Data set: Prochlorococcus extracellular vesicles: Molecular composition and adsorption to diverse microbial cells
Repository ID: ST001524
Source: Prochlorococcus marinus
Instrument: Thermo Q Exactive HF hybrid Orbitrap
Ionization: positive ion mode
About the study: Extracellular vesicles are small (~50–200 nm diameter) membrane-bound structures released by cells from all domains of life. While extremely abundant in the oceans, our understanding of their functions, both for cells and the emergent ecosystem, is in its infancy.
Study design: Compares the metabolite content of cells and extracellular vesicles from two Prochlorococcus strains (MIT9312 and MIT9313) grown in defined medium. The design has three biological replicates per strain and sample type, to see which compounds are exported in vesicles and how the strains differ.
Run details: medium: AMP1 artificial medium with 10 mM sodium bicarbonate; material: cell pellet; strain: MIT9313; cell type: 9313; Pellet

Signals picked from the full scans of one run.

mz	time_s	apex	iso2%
87.092	455	2.1e5	-
99.092	455	2.0e5	-
155.054	455	2.0e5	-
204.049	455	1.5e5	-
395.125	455	1.4e5	-
162.103	455	1.3e5	-
158.092	455	1.1e5	-
114.103	455	1.1e5	-
126.103	456	5.3e5	-
86.061	456	2.8e5	-
179.126	456	2.7e5	-
165.071	456	2.5e5	-
181.031	456	2.0e5	-
108.056	456	1.2e5	-
205.083	457	2.2e5	-
207.018	457	1.9e5	-
125.038	457	4.0e5	-
508.173	457	2.7e5	-
299.146	458	4.7e5	-
180.044	458	3.6e5	-
124.041	459	4.1e5	-
259.196	459	3.5e5	-
198.059	459	3.2e5	-
180.060	459	1.5e5	-
342.286	460	3.6e5	-
114.559	460	3.4e5	-
181.095	461	4.4e5	-
351.156	462	1.9e5	-
118.047	463	4.3e5	-
118.019	464	6.8e5	-
118.129	464	6.0e5	-
274.125	464	4.0e5	-
118.121	465	7.6e5	-
118.035	465	4.7e5	-
141.072	467	7.4e5	-
118.131	467	6.5e5	-
118.042	467	7.2e5	-
118.039	467	6.3e5	-
363.229	467	6.1e5	-
585.314	467	2.3e5	-
304.689	468	6.9e5	-
565.429	468	5.2e5	-
295.201	469	2.2e5	-
586.402	470	7.4e5	-
224.060	472	6.6e5	-
480.308	472	2.5e5	-
305.191	472	2.5e5	-
421.768	473	5.7e5	-
117.759	473	5.4e5	-
133.099	474	5.3e5	-
507.280	474	2.4e5	-
241.173	474	1.7e5	-
446.253	475	5.6e5	-
224.063	475	5.5e5	-
200.093	475	2.4e5	-
215.070	475	2.2e5	-
201.090	476	6.2e5	-
118.048	476	4.3e5	-
158.066	476	3.3e5	-
554.288	476	2.3e5	-
117.967	476	7.8e5	-
118.041	476	6.9e5	-
102.055	476	5.3e5	-
117.991	476	4.9e5	-
181.095	476	2.2e5	-
198.059	477	4.4e5	-
315.138	477	2.3e5	-
86.097	478	5.5e5	-
259.152	479	5.0e5	-
118.051	479	3.4e5	-
351.156	479	3.1e5	-
258.143	479	2.1e5	-
118.206	480	4.9e5	-
180.061	481	1.3e5	-
142.098	482	3.0e5	-
118.181	482	2.1e5	-
182.190	483	2.0e5	-
219.134	485	1.8e5	-
508.173	485	7.3e4	-
116.082	486	1.6e5	-
166.083	487	1.4e5	-
153.077	487	6.8e5	-
225.207	487	4.9e5	-
479.187	487	2.5e5	-
136.051	487	1.5e5	-
272.295	487	1.4e5	-
274.187	487	1.3e5	-
247.202	487	9.7e4	-
161.092	488	5.8e5	-
275.091	488	4.1e5	-
113.071	488	4.0e5	-
220.118	488	2.7e5	-
139.050	488	2.2e5	-
250.051	488	1.9e5	-
89.072	488	1.2e5	-
207.018	488	1.2e5	-
245.186	488	1.1e5	-
407.116	488	9.8e4	-
165.071	489	3.8e5	-
182.077	489	2.3e5	-
178.072	489	1.3e5	-
94.546	489	1.3e5	-
225.021	489	1.0e5	-
423.183	489	9.0e4	-
140.682	489	7.3e4	-
190.107	490	4.9e5	-
85.040	490	2.6e5	-
213.123	490	1.8e5	-
110.061	490	9.6e4	-
304.176	490	8.3e4	-
445.165	490	7.8e4	-
138.027	490	6.9e4	-
140.082	491	7.5e5	-
144.982	491	6.7e5	-
125.082	491	5.0e5	-
192.062	491	4.7e5	-
217.118	491	3.7e5	-
87.056	491	3.2e5	-
126.103	491	3.1e5	-
138.103	491	2.3e5	-
130.159	491	2.1e5	-
186.124	491	1.6e5	-
123.092	491	1.2e5	-
153.033	491	1.2e5	-
129.077	491	9.4e4	-
196.017	491	7.6e4	-
229.166	491	7.6e4	-
236.073	491	7.5e4	-
141.547	491	6.7e4	-
405.200	491	6.6e4	-
274.057	492	2.7e5	-
139.123	492	1.7e5	-
402.160	492	1.4e5	-
82.014	492	1.4e5	-
105.074	492	1.3e5	-
353.936	492	1.2e5	-
186.222	492	9.1e4	-
103.098	492	9.1e4	-
122.547	492	8.8e4	-
158.092	492	8.4e4	-
193.002	492	7.3e4	-
161.999	492	7.2e4	-
183.029	493	1.4e5	-
225.136	493	1.3e5	-
191.158	493	7.8e4	-
88.076	494	7.8e5	-
102.128	494	6.3e5	-
151.035	494	6.1e5	-
99.075	494	2.0e5	-
134.071	494	1.5e5	-
186.944	494	1.5e5	-
221.023	494	1.3e5	40
118.154	494	1.0e5	-
189.074	494	1.0e5	-
228.196	494	7.9e4	-
237.987	494	7.7e4	-
145.076	494	7.1e4	-
160.133	494	7.0e4	-
181.031	495	4.7e5	-
131.118	495	3.7e5	-
88.051	495	3.4e5	-
146.980	495	2.9e5	-
122.007	495	2.1e5	-
219.989	495	1.2e5	-
206.101	495	1.2e5	-
144.928	495	1.2e5	-
118.419	495	1.2e5	-
452.147	495	1.0e5	-
97.992	495	9.5e4	-
155.129	495	9.3e4	-
373.093	495	9.2e4	-
154.990	495	8.3e4	-
122.097	495	8.2e4	-
170.129	495	7.8e4	-
173.092	495	7.4e4	-
333.081	495	7.1e4	-
226.104	495	6.9e4	-
193.057	495	6.6e4	-
165.062	496	3.3e5	-
151.098	496	2.9e5	-
109.076	496	2.8e5	-
208.116	496	1.5e5	-
117.066	496	1.4e5	-
197.008	496	1.3e5	-
245.201	496	9.2e4	-
313.000	496	8.9e4	-
235.081	496	8.8e4	-
159.113	496	7.3e4	-
317.207	496	7.2e4	-
276.093	496	7.1e4	-
159.092	496	6.6e4	-
163.033	497	2.3e5	-
179.054	497	2.1e5	-
128.082	497	2.0e5	-
587.453	497	1.3e5	-
165.051	497	1.2e5	-
147.113	497	1.1e5	-
167.154	497	1.0e5	-
141.077	497	9.5e4	-
187.144	497	8.9e4	-
391.094	498	3.7e5	-
137.082	498	3.6e5	-
243.207	498	3.6e5	-
154.098	498	2.6e5	-
531.200	498	2.2e5	-
86.061	498	2.2e5	-
148.087	498	2.0e5	-
168.113	498	1.8e5	-
141.066	498	1.7e5	-
130.061	498	9.4e4	-
239.021	498	8.9e4	-
151.087	498	8.7e4	-
169.097	498	8.1e4	-
169.108	498	8.0e4	-
194.059	498	7.7e4	-
144.081	498	7.4e4	-
438.379	498	7.2e4	-
90.092	499	7.7e5	-
102.128	499	6.1e5	-
180.044	499	4.7e5	-
148.097	499	3.9e5	-
125.108	499	3.3e5	-
163.098	499	2.7e5	-
123.067	499	2.1e5	-
209.052	499	2.1e5	-
449.147	499	2.0e5	-
199.041	499	2.0e5	-
139.087	499	1.6e5	-
157.108	499	1.2e5	-
130.097	499	1.2e5	-
118.060	499	1.1e5	-
157.097	499	1.0e5	-
183.143	499	9.9e4	-
146.060	499	9.8e4	-
367.094	499	8.1e4	-
162.103	499	8.0e4	-
207.124	499	7.6e4	-
189.062	499	7.2e4	-
309.041	499	7.2e4	-
136.062	500	6.0e5	-
141.051	500	4.3e5	-
181.170	500	2.9e5	-
150.103	500	2.1e5	-
115.087	500	1.9e5	-
229.191	500	1.8e5	-
272.106	500	1.5e5	-
105.043	500	1.4e5	-
117.103	500	1.2e5	-
123.055	500	1.0e5	-
155.081	500	9.4e4	-
354.051	500	8.9e4	-
180.999	500	8.5e4	-
153.102	500	8.1e4	-
251.223	500	8.1e4	-
137.071	500	7.4e4	-
394.353	500	7.1e4	-
312.041	501	5.9e5	-
187.108	501	4.4e5	-
176.093	501	2.5e5	-
129.066	501	1.2e5	-
191.089	501	1.1e5	-
163.123	501	8.9e4	-
127.098	501	8.1e4	-
152.036	501	8.1e4	-
88.051	501	3.0e5	-
127.062	501	1.8e5	-
143.120	501	1.7e5	-
202.109	501	1.3e5	-
193.108	501	1.0e5	-
272.970	501	8.9e4	-
155.093	501	7.7e4	-
226.211	501	7.1e4	-
150.091	501	7.1e4	-
114.103	501	7.0e4	-
196.097	502	1.3e5	-
146.093	502	8.8e4	-
178.109	502	8.5e4	-
92.037	502	7.9e4	-
114.066	503	4.1e5	-
102.067	503	2.3e5	-
144.077	503	1.5e5	-
226.180	503	1.5e5	-
240.023	503	1.2e5	-
123.075	503	8.2e4	-
189.114	503	7.3e4	-
244.264	504	4.2e5	-
127.087	504	3.9e5	-
202.180	504	3.3e5	-
87.092	504	1.7e5	-
230.140	504	1.5e5	-
145.097	504	1.4e5	-
201.039	504	1.4e5	-
354.337	504	1.1e5	-
135.067	504	1.1e5	-
143.082	504	9.8e4	-
292.035	504	8.8e4	-
415.211	504	8.0e4	-
111.075	504	7.6e4	-
242.021	504	7.5e4	-
172.109	504	6.8e4	-
288.290	504	6.8e4	-
175.098	505	2.0e5	-
166.098	505	2.0e5	-
255.091	505	1.9e5	-
167.093	505	1.7e5	-
179.093	505	1.5e5	-
276.196	505	1.4e5	-
146.117	505	1.4e5	-
156.138	505	1.2e5	-
292.023	505	7.6e4	-
225.196	505	7.4e4	-
193.134	505	7.2e4	-
105.066	505	7.0e4	-
270.279	506	1.4e5	-
304.100	506	1.2e5	-
313.996	506	1.1e5	-
98.061	506	6.8e4	-
118.123	507	3.8e5	-
338.342	507	1.9e5	-
317.196	507	1.7e5	-
168.069	507	1.7e5	-
164.093	507	1.5e5	-
263.074	507	1.3e5	-
99.092	507	1.3e5	-
152.047	507	1.1e5	-
266.075	507	9.5e4	-
188.093	507	9.2e4	-
235.143	507	8.2e4	-
141.085	507	7.4e4	-
319.194	507	7.0e4	-
239.149	507	6.9e4	-
381.109	507	6.7e4	-
244.093	508	4.5e5	-
322.066	508	1.3e5	-
313.176	508	1.1e5	-
268.014	509	2.4e5	-
183.064	509	1.6e5	-
259.987	509	7.6e4	-
241.155	509	6.7e4	-
223.094	510	3.4e5	-
262.008	510	2.2e5	-
334.043	510	1.6e5	-
393.155	510	1.3e5	-
324.063	510	8.1e4	-
355.931	510	7.2e4	-
303.022	511	1.7e5	-
338.998	511	1.0e5	-
305.019	511	7.9e4	-
264.005	511	7.3e4	-
340.996	511	7.3e4	-
385.109	511	7.2e4	-
357.927	511	7.0e4	-
154.072	512	4.1e5	-
336.040	512	1.2e5	-
177.965	512	8.6e4	-
281.040	513	2.8e5	44
181.059	513	1.6e5	-
301.066	513	6.8e4	-
474.077	513	6.8e4	-
197.078	514	2.3e5	-
115.123	514	7.5e4	-
180.051	515	3.1e5	-
163.030	519	6.9e4	-
161.033	519	1.7e5	-
215.897	519	7.2e4	-
217.894	520	8.0e4	-
290.931	520	7.4e4	-
80.948	522	1.4e5	-
203.043	522	8.9e4	-
294.885	523	1.6e5	58
292.888	523	9.1e4	-
266.223	524	2.2e5	-
287.932	524	1.6e5	-
138.055	524	1.0e5	-
311.068	524	1.0e5	-
277.953	524	7.3e4	-
231.116	524	7.1e4	-
144.113	524	6.7e4	-
158.096	524	6.6e4	-
103.087	525	6.2e5	-
130.086	525	5.6e5	-
110.055	525	1.9e5	-
176.071	525	9.5e4	-
177.077	525	6.6e4	-
131.081	526	7.3e4	-
126.092	526	7.0e4	-
112.062	527	1.0e5	-
108.081	527	8.9e4	-
185.034	528	6.9e4	-
156.077	529	1.2e5	-
199.014	529	7.6e4	-
93.022	529	6.7e4	-
215.094	531	1.3e5	-
283.974	532	3.4e5	-
285.071	532	1.4e5	-
121.032	532	1.0e5	-
401.991	532	8.1e4	-
287.068	532	7.9e4	-
115.060	532	8.2e4	-
358.968	532	7.4e4	-
